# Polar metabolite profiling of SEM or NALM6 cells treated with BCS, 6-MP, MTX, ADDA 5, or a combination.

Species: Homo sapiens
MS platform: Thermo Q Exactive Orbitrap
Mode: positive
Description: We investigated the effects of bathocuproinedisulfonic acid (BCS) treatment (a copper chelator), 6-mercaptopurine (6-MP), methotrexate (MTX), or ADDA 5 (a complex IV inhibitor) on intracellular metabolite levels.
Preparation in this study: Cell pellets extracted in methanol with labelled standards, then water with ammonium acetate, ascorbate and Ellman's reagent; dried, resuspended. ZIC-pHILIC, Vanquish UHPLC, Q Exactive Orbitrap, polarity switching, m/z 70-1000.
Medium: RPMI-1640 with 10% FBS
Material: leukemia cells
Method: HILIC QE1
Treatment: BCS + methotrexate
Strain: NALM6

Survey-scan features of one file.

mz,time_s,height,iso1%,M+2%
461.358,386,2.9e5,-,-
732.552,386,2.6e5,-,-
246.000,386,2.4e5,-,-
412.389,386,2.3e5,-,-
166.050,386,2.2e5,-,-
417.113,386,2.2e5,-,-
251.185,386,2.0e5,-,-
406.097,386,1.7e5,-,-
663.452,386,1.7e5,-,-
384.092,386,1.5e5,-,-
376.135,386,1.4e5,-,-
390.102,386,1.2e5,-,-
198.149,386,1.1e5,-,-
230.065,387,6.9e5,-,-
245.076,387,5.1e5,-,-
291.118,387,3.2e5,-,-
293.106,387,1.9e5,-,-
572.118,387,1.6e5,-,-
354.227,387,1.3e5,-,-
147.091,387,1.3e5,-,-
157.133,387,1.1e5,-,-
152.034,389,2.3e5,-,-
415.097,389,2.0e5,-,-
370.074,389,1.9e5,-,-
199.107,389,1.9e5,-,-
276.195,389,1.6e5,-,-
227.102,389,1.6e5,-,-
503.230,389,1.5e5,-,-
345.092,389,1.4e5,-,-
140.070,389,1.1e5,-,-
270.059,389,1.0e5,-,-
201.050,391,6.1e5,-,-
82.052,391,6.0e5,-,-
239.066,391,4.6e5,-,-
379.087,391,3.4e5,41,-
358.367,391,3.2e5,-,-
344.090,391,1.9e5,-,-
124.099,391,1.8e5,-,-
307.039,391,1.7e5,-,-
410.373,391,1.5e5,-,-
680.479,391,1.5e5,-,-
229.199,391,1.4e5,-,-
436.222,391,1.3e5,-,-
243.097,392,7.2e5,-,-
75.055,392,6.8e5,-,-
114.091,392,3.6e5,-,-
243.047,392,3.1e5,-,-
156.048,392,2.1e5,-,-
285.013,392,1.6e5,-,-
239.148,392,1.6e5,-,-
381.171,392,1.5e5,-,-
173.021,394,2.8e5,-,-
123.055,395,6.0e5,-,-
138.055,395,3.8e5,-,-
216.050,395,3.3e5,-,-
109.039,395,2.9e5,-,-
332.075,395,2.8e5,-,-
688.113,395,2.6e5,-,-
315.118,395,2.2e5,-,-
334.113,395,2.1e5,-,-
260.076,397,7.7e5,-,-
226.180,397,7.0e5,-,-
318.079,397,5.9e5,-,-
149.034,397,4.0e5,-,-
203.056,397,3.8e5,-,-
160.060,397,3.8e5,-,-
305.001,397,3.7e5,-,-
185.052,397,3.5e5,-,-
204.063,397,2.4e5,-,-
98.984,397,2.3e5,-,-
239.139,397,1.9e5,-,-
163.071,397,1.5e5,-,-
347.088,397,1.5e5,-,-
135.080,397,1.4e5,-,-
303.118,397,1.1e5,-,-
346.124,397,9.9e4,-,-
370.167,399,2.7e5,-,-
395.054,399,2.7e5,-,-
333.092,399,2.4e5,-,-
428.384,399,2.0e5,-,-
300.994,399,2.0e5,-,-
294.100,399,1.7e5,-,-
194.117,399,1.6e5,-,-
338.157,399,1.6e5,-,-
344.097,399,1.3e5,-,-
138.091,399,1.2e5,-,-
198.185,399,1.1e5,-,-
252.107,400,7.7e5,-,-
244.081,400,6.2e5,-,-
788.615,400,5.6e5,54,-
313.102,400,5.0e5,-,-
219.056,400,2.5e5,-,-
126.055,400,2.4e5,-,-
306.118,400,2.3e5,-,-
746.604,400,2.2e5,-,-
811.602,400,2.1e5,68,-
718.573,400,1.8e5,-,-
150.127,400,1.7e5,-,-
703.573,400,1.7e5,-,-
419.113,400,1.7e5,-,-
